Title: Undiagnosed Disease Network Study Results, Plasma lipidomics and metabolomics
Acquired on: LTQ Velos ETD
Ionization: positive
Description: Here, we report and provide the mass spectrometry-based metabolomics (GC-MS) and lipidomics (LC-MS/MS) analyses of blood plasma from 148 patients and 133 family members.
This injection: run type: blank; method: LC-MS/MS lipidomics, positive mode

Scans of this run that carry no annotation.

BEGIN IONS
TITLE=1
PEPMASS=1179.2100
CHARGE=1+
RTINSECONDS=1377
297.3310 4
402.0335 5
430.1836 5
444.2492 5
626.2521 9
744.8777 9
772.0369 4
778.4420 11
880.0593 5
906.6302 14
953.0541 6
954.2183 15
982.2455 5
1008.0208 5
1021.8769 5
1035.6350 7
1040.9758 17
1042.2166 59
1043.1140 7
1054.3575 11
1056.3417 14
1072.0778 9
1083.5385 4
1119.7317 5
1129.7185 37
1130.3594 76
1134.9270 4
1143.6835 68
1144.3811 67
1145.6738 17
1146.8008 20
1151.9735 4
1160.1259 7
1161.1921 22
1162.3459 100
1179.2275 58
END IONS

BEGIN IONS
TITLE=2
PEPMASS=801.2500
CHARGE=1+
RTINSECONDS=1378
255.2258 16
283.2390 17
311.0995 14
325.2295 14
329.3165 16
404.2327 21
432.4393 14
469.4830 26
483.2897 20
489.3417 35
495.3928 19
537.5957 21
540.4682 15
548.4693 21
571.5041 17
609.5966 14
628.8829 15
638.8527 15
643.3768 18
669.6254 15
671.5723 15
682.4914 14
684.6765 15
710.8455 14
713.8275 18
726.6322 15
738.3878 19
739.6503 20
740.6541 47
741.8486 64
743.1232 28
765.6730 58
782.9608 100
783.8692 91
785.2872 19
793.2085 13
END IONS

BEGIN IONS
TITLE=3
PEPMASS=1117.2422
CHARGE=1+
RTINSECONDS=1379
341.0612 2
355.2929 2
371.1625 2
429.2612 4
446.0997 2
447.0546 2
519.2245 2
707.4483 3
786.1935 2
819.0712 7
831.3562 3
851.6017 2
893.1658 6
905.1183 3
906.1976 9
907.1616 25
980.0291 6
981.1920 21
992.5745 3
993.3220 8
994.3859 30
995.2318 100
1009.1464 3
1010.4821 26
1011.2478 92
1067.7131 2
1069.2346 33
1082.6672 7
1083.2856 20
1083.9734 3
1085.2523 10
1100.3011 6
1101.2139 35
END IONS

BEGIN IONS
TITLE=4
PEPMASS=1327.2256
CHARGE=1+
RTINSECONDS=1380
696.8490 3
821.1822 3
867.1918 3
879.0506 3
938.0516 3
985.6879 3
1027.1339 5
1041.1305 4
1043.1992 3
1068.2784 3
1099.0756 3
1101.1133 27
1111.9459 3
1115.1052 17
1129.2123 3
1131.2166 15
1147.7640 3
1175.0856 8
1188.5144 15
1189.2864 30
1202.4031 17
1203.2197 20
1204.5347 12
1205.2051 16
1220.9611 27
1222.2968 12
1227.1266 4
1263.0514 3
1268.2888 4
1273.8778 3
1277.0619 100
1277.7853 3
1291.4728 5
1293.1178 64
1309.9491 6
1311.0348 6
END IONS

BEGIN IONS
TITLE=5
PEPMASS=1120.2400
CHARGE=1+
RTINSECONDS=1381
431.0316 5
551.2549 3
639.2927 4
685.1115 4
761.4022 3
762.5991 3
819.1581 4
821.0786 6
829.0175 3
894.2750 4
908.3481 13
909.2261 24
965.4306 4
982.4000 4
983.3071 18
995.3578 7
996.2087 24
997.2751 100
1007.0268 6
1010.4131 8
1011.2363 12
1012.5955 29
1013.3452 76
1013.9468 5
1018.0153 4
1031.4364 6
1060.0537 10
1061.9491 3
1070.2966 11
1071.3624 57
1075.9276 4
1084.5045 9
1085.3387 24
1087.2131 15
1102.1387 15
1103.2686 68
END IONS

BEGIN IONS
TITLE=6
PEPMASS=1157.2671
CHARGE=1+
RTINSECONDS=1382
308.2838 24
309.2950 18
688.7753 18
701.7336 24
705.6721 25
729.4304 21
800.5125 38
815.8463 25
827.5814 22
853.7724 22
882.9199 17
888.6843 23
899.0203 20
907.2640 22
928.9686 18
944.0900 31
994.1904 23
1014.5018 21
1019.9611 20
1023.9447 19
1039.0189 32
1046.8152 25
1066.9285 17
1072.3881 29
1079.6232 19
1083.2826 65
1083.9844 26
1097.3145 35
1099.0917 58
1110.1283 18
1113.5299 22
1114.2899 19
1129.4863 42
1139.0645 82
1139.9948 100
1140.9792 37
END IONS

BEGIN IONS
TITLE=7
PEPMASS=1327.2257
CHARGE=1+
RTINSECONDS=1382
515.3806 8
724.4047 12
817.1440 7
908.2203 8
936.9420 12
986.5332 7
1002.1700 11
1012.0277 11
1027.7742 25
1039.9164 23
1042.0625 7
1056.1774 9
1100.1759 7
1113.0286 15
1114.1116 25
1130.2318 39
1145.7400 30
1146.4207 14
1187.6575 12
1188.3228 82
1202.2443 16
1203.1646 8
1204.1997 100
1205.1418 10
1220.3521 28
1222.0902 8
1242.3181 8
1269.0665 10
1269.9631 13
1274.6708 12
1276.2518 97
1278.0800 10
1290.1514 11
1291.5582 15
1292.2264 50
1298.8944 8
END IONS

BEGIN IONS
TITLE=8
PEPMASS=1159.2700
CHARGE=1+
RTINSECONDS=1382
313.2078 16
335.3222 14
458.9978 28
469.3708 28
573.6679 18
624.5934 25
651.4583 18
653.5189 14
668.9244 32
719.8563 26
729.4230 18
786.6754 18
798.1471 23
812.8506 27
879.1024 21
890.9199 56
893.7605 25
915.3602 27
937.1661 79
951.0994 18
983.8439 58
1002.8724 46
1055.6241 44
1070.8633 72
1071.9501 28
1076.7826 29
1097.0511 69
1099.5907 65
1104.0338 27
1113.5103 24
1116.1211 28
1117.2207 46
1127.1906 27
1139.8618 18
1140.9205 100
1142.4706 27
END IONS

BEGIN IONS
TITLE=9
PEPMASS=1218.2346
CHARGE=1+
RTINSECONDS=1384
557.3654 12
758.6956 25
847.4898 26
854.0953 39
891.3791 15
967.1450 30
1043.3754 43
1056.2800 25
1089.8978 21
1095.0128 24
1105.4210 40
1129.2115 42
1130.9990 15
1152.0172 31
1159.6089 100
1168.8054 27
1173.9321 27
1175.6041 32
1182.3535 19
1183.6123 67
1186.0469 37
1201.2271 14
END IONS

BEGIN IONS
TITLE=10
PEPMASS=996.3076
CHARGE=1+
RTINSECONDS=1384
221.1512 3
240.9389 2
251.0607 6
265.0889 2
267.0304 16
269.0158 8
281.0439 16
285.0632 12
299.0582 6
324.9817 11
341.0397 39
355.0438 90
359.0402 12
371.1008 100
415.0829 5
429.0974 60
445.1250 100
503.1755 16
519.1986 27
593.2635 6
686.2543 3
746.2252 2
819.1759 2
820.1909 3
833.1159 2
834.1664 5
907.0590 8
908.0953 35
935.4626 2
938.1243 3
978.2912 8
979.0424 3
END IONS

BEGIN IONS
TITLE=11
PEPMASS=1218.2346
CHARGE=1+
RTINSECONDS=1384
391.3117 28
425.4386 48
722.2445 28
784.6145 33
859.6135 28
860.2389 49
874.2704 19
889.9662 20
909.9709 18
911.8003 27
924.6023 42
935.6788 18
943.5679 46
955.8021 21
960.6187 45
967.2925 18
982.1776 70
988.1932 100
1056.0957 32
1068.7659 19
1075.5889 41
1086.5160 53
1088.9968 18
1100.1117 20
1101.3208 19
1113.1848 63
1130.0824 52
1133.2672 28
1142.2081 73
1157.6991 94
1174.5018 22
1175.6171 36
1177.9905 38
1178.7678 47
1182.2770 40
1187.9370 29
END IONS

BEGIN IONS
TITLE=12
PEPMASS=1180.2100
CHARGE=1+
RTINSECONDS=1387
433.3384 15
445.2748 56
447.1047 24
461.9202 61
476.3741 38
493.0872 65
582.3462 28
623.5460 32
685.8405 15
690.4709 28
705.7728 22
795.5084 31
801.9043 42
966.6544 60
981.2228 27
1021.1077 52
1042.2047 13
1056.3125 15
1094.6349 26
1096.0669 36
1120.0632 100
1122.9517 18
1143.9250 14
END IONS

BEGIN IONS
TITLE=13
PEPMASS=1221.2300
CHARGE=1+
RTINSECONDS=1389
489.1967 35
548.6331 33
693.5880 63
729.7647 95
745.0739 32
751.5098 37
752.5062 39
776.2648 64
820.0305 95
865.1776 37
878.0427 33
943.0341 37
987.1954 38
1037.8845 30
1059.1112 50
1084.1360 37
1095.9469 42
1115.9097 90
1131.3157 39
1133.1454 38
1136.4783 47
1146.9521 33
1159.6438 50
1160.8955 58
1162.3827 61
1163.7739 56
1166.0085 100
1172.4158 36
1177.9866 84
1179.0054 95
1183.4468 36
1188.2708 64
1189.0946 41
1202.9586 41
1203.9933 30
1205.4429 44
END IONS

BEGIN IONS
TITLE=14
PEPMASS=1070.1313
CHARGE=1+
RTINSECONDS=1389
461.3708 2
501.3580 2
669.0912 3
685.0516 3
693.5717 3
727.5143 5
752.9477 2
840.8043 5
851.1290 3
893.2037 3
909.2102 3
911.6833 2
939.0506 2
958.1082 2
965.1467 4
966.3156 11
967.2216 42
968.2006 4
983.2060 14
985.7862 5
1010.8845 14
1011.9570 2
1022.6845 2
1027.1399 4
1035.1655 3
1035.9110 2
1053.0552 13
1054.6754 36
1055.2926 100
1056.3187 4
1057.7872 2
END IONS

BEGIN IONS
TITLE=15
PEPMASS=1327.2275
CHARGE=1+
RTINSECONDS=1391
677.2273 7
779.8452 5
803.6031 7
911.9408 7
915.8572 6
953.1100 4
1025.0071 8
1045.8751 5
1101.1991 21
1115.1257 24
1131.2839 17
1142.1167 4
1160.0359 4
1175.1229 5
1189.2852 62
1199.7388 4
1202.3306 4
1203.2811 43
1204.4884 18
1205.4216 26
1219.8269 14
1221.2908 36
1225.4512 6
1233.3380 5
1240.1287 6
1252.1283 4
1268.3491 12
1269.0524 6
1275.6428 9
1277.1710 96
1283.0800 4
1287.2178 5
1291.9878 8
1293.0978 100
1294.7494 6
1309.9036 10
END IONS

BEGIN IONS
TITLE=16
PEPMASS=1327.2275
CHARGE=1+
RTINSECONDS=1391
751.7312 5
797.0054 6
831.1979 6
864.1307 5
923.4120 5
1011.5024 7
1026.1134 6
1086.8514 5
1100.1005 8
1104.1084 4
1113.6882 11
1114.3147 12
1116.3960 9
1120.2740 4
1128.3218 5
1129.1012 8
1130.3680 18
1146.2809 6
1184.8881 5
1187.7386 15
1188.3937 57
1200.9166 5
1202.1903 17
1203.6329 38
1204.3292 45
1220.0530 43
1242.0442 5
1245.2062 6
1267.1190 12
1275.2069 11
1276.2949 100
1278.2329 8
1281.1367 10
1290.6370 11
1292.3346 65
1309.0221 7
END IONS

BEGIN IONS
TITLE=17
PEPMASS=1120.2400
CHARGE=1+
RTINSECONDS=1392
356.1389 2
357.1522 5
358.1403 2
445.6862 2
821.0970 3
895.0604 9
906.8711 3
907.6381 3
908.3815 5
909.1943 10
923.4326 2
981.2827 3
982.4532 8
983.2200 30
995.2697 3
996.3645 9
997.1893 30
1010.4626 2
1011.2953 7
1012.3489 15
1013.2583 41
1070.2135 11
1071.3151 43
1076.0275 4
1085.1044 100
1086.1003 6
1087.2483 20
1102.1332 7
1103.0967 48
1103.8649 2
END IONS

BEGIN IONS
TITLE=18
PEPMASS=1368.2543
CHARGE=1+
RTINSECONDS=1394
339.4146 14
397.2994 27
551.3097 19
715.5443 24
725.5802 14
844.9056 16
947.1740 15
976.5808 14
1022.4818 25
1023.2189 32
1069.0691 14
1087.1652 21
1127.0911 15
1137.2961 15
1141.7241 17
1159.9937 19
1161.2457 13
1174.9418 15
1177.3029 16
1189.7117 22
1248.1381 27
1257.4764 15
1260.3079 16
1262.4500 20
1279.1812 13
1280.4017 29
1281.0118 16
1291.7163 14
1309.1064 100
1310.9219 44
1312.0682 27
1323.4832 21
1325.3505 39
1335.1868 14
1350.8473 41
1351.7666 13
END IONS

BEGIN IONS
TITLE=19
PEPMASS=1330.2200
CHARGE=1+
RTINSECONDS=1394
769.9021 4
799.8096 4
931.5220 6
1000.7129 4
1014.9939 7
1027.4420 4
1029.1925 4
1043.4353 5
1102.2770 7
1103.2808 4
1116.3646 6
1117.2238 10
1133.0693 4
1168.9922 5
1189.5068 10
1190.4594 8
1191.3165 41
1192.3696 4
1199.6254 4
1204.3580 11
1205.4711 18
1207.2915 14
1222.8950 11
1223.5304 14
1241.2144 6
1244.8770 5
1269.2831 4
1272.6392 4
1278.6941 29
1279.3730 100
1282.9517 4
1286.6477 5
1294.6990 20
1295.3600 45
1297.4596 4
1304.2526 5
END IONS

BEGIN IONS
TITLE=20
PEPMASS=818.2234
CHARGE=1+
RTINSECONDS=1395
147.0652 4
149.0447 32
167.0550 6
207.0317 2
221.0842 39
223.0628 2
225.0427 17
239.0946 17
266.9987 6
281.0506 37
285.0090 25
299.0612 42
326.9653 4
341.0178 21
344.9757 9
355.0694 100
359.0278 25
400.9840 11
415.0361 24
418.9947 5
429.0879 6
489.0563 2
END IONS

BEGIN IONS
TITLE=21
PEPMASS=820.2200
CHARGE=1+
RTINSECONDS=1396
147.0655 7
149.0447 55
167.0551 10
221.0842 62
222.0845 16
223.0801 12
225.0427 28
227.0381 7
239.0946 27
241.0915 6
266.9994 10
281.0506 59
282.0506 21
283.0486 23
285.0092 27
286.0092 10
287.0075 13
299.0611 53
300.0629 17
301.0584 23
341.0180 25
342.0182 11
343.0174 13
344.9743 9
355.0695 100
356.0701 54
357.0674 76
359.0277 28
360.0290 16
361.0250 17
400.9842 8
402.9822 10
415.0349 20
416.0356 11
417.0335 20
431.0880 6
END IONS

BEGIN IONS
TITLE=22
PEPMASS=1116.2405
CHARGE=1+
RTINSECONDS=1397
341.1208 5
355.1393 6
371.0706 6
429.1494 5
445.2175 4
519.3209 3
817.1998 3
891.2258 3
905.2419 14
919.1752 14
979.2087 8
992.6749 8
993.3494 44
1007.6392 4
1009.2142 100
1028.2572 4
1067.2321 24
1075.9918 2
1079.6368 3
1080.7019 6
1081.3707 25
1083.2952 8
1097.9930 6
1099.1946 22
END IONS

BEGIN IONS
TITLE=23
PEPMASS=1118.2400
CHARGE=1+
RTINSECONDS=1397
341.1356 3
355.1909 4
371.2386 5
372.2048 2
445.4917 3
819.2263 3
893.1448 2
906.3301 3
907.2877 12
919.3651 2
920.4059 4
921.2842 16
981.2037 8
993.2546 4
994.3340 10
995.2873 53
1009.1635 10
1010.4107 18
1011.3047 100
1032.2639 2
1033.7732 3
1058.9764 2
1069.2932 28
1075.0637 4
1083.2700 41
1085.3247 13
1099.5760 4
1100.3228 9
1101.2708 18
END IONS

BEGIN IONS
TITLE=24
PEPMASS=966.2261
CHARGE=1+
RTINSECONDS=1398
147.0655 13
149.0448 91
167.0552 19
207.0321 5
221.0842 73
225.0427 29
239.0946 30
266.9982 3
281.0507 19
285.0096 8
299.0614 18
311.2937 7
312.2986 3
326.9644 4
341.0173 10
344.9763 6
355.0695 11
359.0273 11
400.9844 17
415.0365 8
418.9949 7
460.9511 32
475.0026 13
478.9557 2
534.9701 51
549.0248 3
594.9363 62
608.9863 9
668.9551 100
683.0074 6
END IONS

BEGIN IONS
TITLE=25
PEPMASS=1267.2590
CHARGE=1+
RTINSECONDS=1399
431.1471 10
571.2184 18
781.5099 9
829.9267 12
843.2725 11
865.6264 10
873.9361 10
953.4884 23
980.1758 14
1039.1608 15
1040.0590 11
1041.1439 38
1049.9901 10
1054.0286 11
1055.2766 10
1082.0807 18
1091.3016 12
1096.1719 11
1104.1320 11
1118.7694 10
1128.5305 13
1129.2482 100
1143.6005 24
1150.6873 11
1178.0208 34
1180.3182 15
1207.8420 38
1208.6151 25
1210.3976 19
1216.7999 60
1217.4274 99
1222.4005 13
1233.2294 46
1250.0840 62
1251.5250 16
1256.9585 21
END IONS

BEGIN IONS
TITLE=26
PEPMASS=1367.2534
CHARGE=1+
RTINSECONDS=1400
355.1346 38
429.0020 25
477.1716 22
503.4211 23
565.3350 24
681.4906 21
789.6921 23
811.5742 18
818.9696 27
862.7856 20
941.9481 23
949.1240 24
952.0013 25
1019.7744 32
1021.8466 28
1055.6222 19
1058.2937 19
1085.8542 18
1115.5023 38
1137.8311 18
1179.5564 43
1208.1879 34
1231.8967 22
1238.8368 24
1251.9589 22
1253.0229 22
1280.1106 32
1282.9789 20
1283.6257 20
1308.5439 45
1310.3853 43
1323.9734 37
1331.8971 19
1333.0920 100
1338.2026 21
1350.1470 43
END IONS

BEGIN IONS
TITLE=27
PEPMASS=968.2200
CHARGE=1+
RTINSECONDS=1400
147.0655 14
149.0448 100
150.0436 9
151.0415 9
167.0552 21
221.0842 66
222.0846 15
223.0806 12
225.0428 30
239.0946 29
240.0951 8
281.0506 16
285.0091 8
299.0612 15
300.0628 6
341.0171 8
344.9755 6
355.0699 7
359.0281 7
400.9840 13
402.9830 8
460.9503 18
461.9512 11
462.9493 17
475.0030 7
477.0013 7
534.9696 23
535.9704 19
536.9681 32
594.9366 20
595.9371 21
596.9344 49
610.9883 8
668.9551 26
669.9548 30
670.9532 90
END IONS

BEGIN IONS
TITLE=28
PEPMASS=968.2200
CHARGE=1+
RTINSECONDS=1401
773.2054 3
846.4315 5
847.2531 14
934.4589 25
935.3201 100
949.6907 2
951.1502 59
END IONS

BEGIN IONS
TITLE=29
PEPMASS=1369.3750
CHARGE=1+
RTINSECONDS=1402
355.0883 71
371.2529 13
429.1216 27
430.1187 24
431.3367 17
503.2204 21
504.0287 11
505.1714 13
519.1738 13
560.3306 10
721.6680 9
763.5927 16
801.3557 12
804.6578 9
999.7469 10
1009.7078 9
1072.0057 20
1096.0457 9
1118.0930 23
1169.5881 10
1189.1245 10
1281.1990 16
1282.2451 12
1311.2716 21
1312.3639 17
1314.1357 10
1316.2745 17
1318.1954 9
1319.4390 25
1325.8800 10
1331.6277 10
1334.6215 69
1335.4918 100
1337.3167 20
1351.7722 19
1352.4708 10
END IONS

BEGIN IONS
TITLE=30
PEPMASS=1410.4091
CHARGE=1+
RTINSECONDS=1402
702.6964 24
727.3732 65
818.2152 27
872.6029 36
908.5723 24
985.9386 41
988.8771 74
997.2209 34
1027.0836 76
1036.6984 47
1041.1259 26
1049.0652 44
1058.0687 62
1091.1167 30
1161.0251 47
1180.8447 47
1189.2532 56
1206.8860 48
1231.9463 29
1235.2247 34
1236.7196 52
1238.2522 64
1249.1392 41
1249.8361 27
1269.1543 27
1283.9617 33
1307.4286 48
1323.2194 100
1332.2244 44
1347.2336 38
1350.5621 47
1351.3041 32
1352.8345 42
1368.4806 60
1392.2628 77
1393.7823 42
END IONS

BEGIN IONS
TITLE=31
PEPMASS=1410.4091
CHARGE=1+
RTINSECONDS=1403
402.9736 15
637.6039 5
645.7832 7
744.7396 8
751.6851 5
871.7010 5
896.8092 14
904.5514 9
909.5944 5
918.1208 12
968.1205 5
1005.0103 8
1034.8057 5
1047.7881 5
1124.5225 12
1160.7704 5
1167.7108 11
1196.6134 10
1210.9479 7
1223.1217 6
1240.0139 9
1248.1886 8
1250.2593 8
1257.6888 5
1275.2046 14
1289.7692 7
1321.5492 6
1322.2521 18
1325.8251 9
1350.2855 20
1352.1688 10
1353.8822 6
1360.1093 13
1366.2869 11
1391.8312 19
1410.4100 100
END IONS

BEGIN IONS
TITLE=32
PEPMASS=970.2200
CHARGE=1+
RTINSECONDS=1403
775.1938 4
847.2667 2
849.2181 11
910.0194 2
937.1576 100
952.0094 3
953.2393 52
END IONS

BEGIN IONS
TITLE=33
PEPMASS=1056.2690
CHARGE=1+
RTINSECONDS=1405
266.9523 10
280.9885 12
284.9865 9
299.1305 6
324.9639 9
340.9959 20
355.0291 47
371.0228 36
415.0229 3
429.0219 42
445.0853 37
503.1492 20
519.2055 8
771.1982 3
797.7428 3
831.1755 3
845.1917 15
894.1596 6
919.0110 7
933.1172 100
933.7711 5
947.7682 5
949.1486 43
967.2139 3
968.1022 13
970.8851 3
995.6332 7
996.4443 5
998.5773 4
1007.2656 8
1020.0518 3
1021.0358 3
1023.2490 4
1025.7668 3
1037.8622 22
1038.9958 27
END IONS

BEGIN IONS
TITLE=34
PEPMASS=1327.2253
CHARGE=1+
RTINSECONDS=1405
349.3147 4
386.9191 3
393.3201 2
580.1660 4
751.6650 3
779.1677 5
782.8509 4
814.2278 3
869.6669 5
952.9459 4
1013.8832 3
1026.1047 6
1077.7872 6
1101.1908 4
1115.2589 12
1116.0360 3
1158.2047 5
1160.2163 3
1189.0624 35
1199.7288 3
1202.6708 4
1205.0806 8
1220.4203 9
1221.1805 9
1228.2031 4
1231.7185 3
1267.9033 4
1276.5574 22
1277.1948 100
1281.7661 3
1291.5339 3
1292.2872 12
1293.2484 54
1295.3549 3
1309.9719 27
1310.9500 10
END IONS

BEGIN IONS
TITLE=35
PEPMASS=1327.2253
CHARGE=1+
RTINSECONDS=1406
415.1713 5
664.7513 5
831.1932 9
849.3128 5
1026.2045 8
1040.3639 5
1100.1851 27
1112.5308 5
1114.3269 14
1122.9839 8
1130.0205 5
1169.1586 6
1187.1403 15
1188.3154 64
1190.8258 6
1195.4017 8
1202.4591 6
1203.2235 11
1204.2472 10
1219.0154 10
1220.2899 11
1235.5120 7
1238.9454 9
1267.1600 11
1268.0127 6
1269.2866 14
1275.7686 38
1276.3751 100
1277.1218 7
1278.2601 5
1291.1525 19
1292.1979 75
1296.0205 5
1301.0745 5
1308.7714 12
1309.9182 10
END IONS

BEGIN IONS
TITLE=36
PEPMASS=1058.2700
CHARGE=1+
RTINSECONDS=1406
267.0166 8
281.1196 13
325.0032 6
340.9730 12
342.0823 13
343.0854 13
355.0947 23
356.1548 6
357.1043 17
371.1014 22
372.1539 6
373.2068 7
429.1958 16
430.2302 11
431.1258 9
445.1870 8
446.2053 11
447.2307 7
844.9109 6
846.3595 6
847.2954 17
921.2390 7
934.6208 35
935.2635 100
948.3959 5
949.5474 8
950.5429 19
951.2719 71
970.1161 6
973.7148 6
984.9483 6
998.4789 24
999.7189 7
1009.3204 9
1040.0735 23
1041.0339 21
END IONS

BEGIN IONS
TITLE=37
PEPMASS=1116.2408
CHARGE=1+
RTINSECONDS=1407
537.4954 3
637.3619 3
756.9693 3
758.2189 4
817.0659 6
832.2073 5
846.1297 3
876.5841 4
891.2355 4
892.1039 16
892.9612 2
905.6030 11
906.2529 24
980.1826 100
985.2367 4
993.6266 18
994.3207 34
1008.3906 5
1009.5085 17
1010.3019 61
1027.2781 3
1029.1469 6
1043.4818 2
1059.4189 3
1068.0647 87
1068.9890 5
1074.9806 5
1075.9645 3
1076.9081 3
1081.0646 9
1082.2533 60
1083.7054 6
1084.3242 28
1099.0946 6
1099.7010 8
1100.3058 13
END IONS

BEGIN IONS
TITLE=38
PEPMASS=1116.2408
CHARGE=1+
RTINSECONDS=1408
355.2713 4
429.2672 5
657.6735 3
683.2084 4
697.1337 3
817.1861 11
831.1525 9
860.7258 3
891.1519 29
905.3104 35
928.2383 3
954.1085 4
979.1743 97
979.8205 7
981.8616 3
993.2322 64
995.3871 4
1007.3489 6
1008.6490 27
1009.3188 82
1027.5765 5
1028.1901 9
1028.8895 4
1055.9277 3
1057.5348 4
1058.6204 4
1067.2092 100
1075.1202 5
1076.1115 4
1077.1091 5
1080.0333 8
1081.2048 54
1082.6077 3
1083.3832 23
1098.2986 11
1099.2822 21
END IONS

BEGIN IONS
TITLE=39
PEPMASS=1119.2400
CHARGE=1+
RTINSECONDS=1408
567.4981 5
818.5143 6
819.2562 8
830.9836 5
833.2531 7
892.3928 7
893.2302 6
894.2075 17
907.2712 12
908.3057 24
979.3151 6
980.3583 19
981.3831 34
982.2997 100
994.2683 7
995.6854 21
996.4606 45
998.2094 6
1010.5269 14
1011.3381 21
1012.3542 82
1027.0315 5
1031.4982 7
1058.9460 7
1061.3237 7
1062.3097 7
1069.6172 27
1070.4280 100
1073.7611 7
1075.0393 15
1078.1206 6
1083.3569 6
1084.3832 77
1086.3972 44
1100.9410 12
1102.2883 30
END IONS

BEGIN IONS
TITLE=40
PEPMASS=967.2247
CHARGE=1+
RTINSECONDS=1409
773.1443 4
847.1655 18
880.0255 2
898.2999 2
907.5155 2
909.7712 3
933.2505 3
935.1204 100
935.8300 4
949.8097 5
951.1684 53
951.8480 3
END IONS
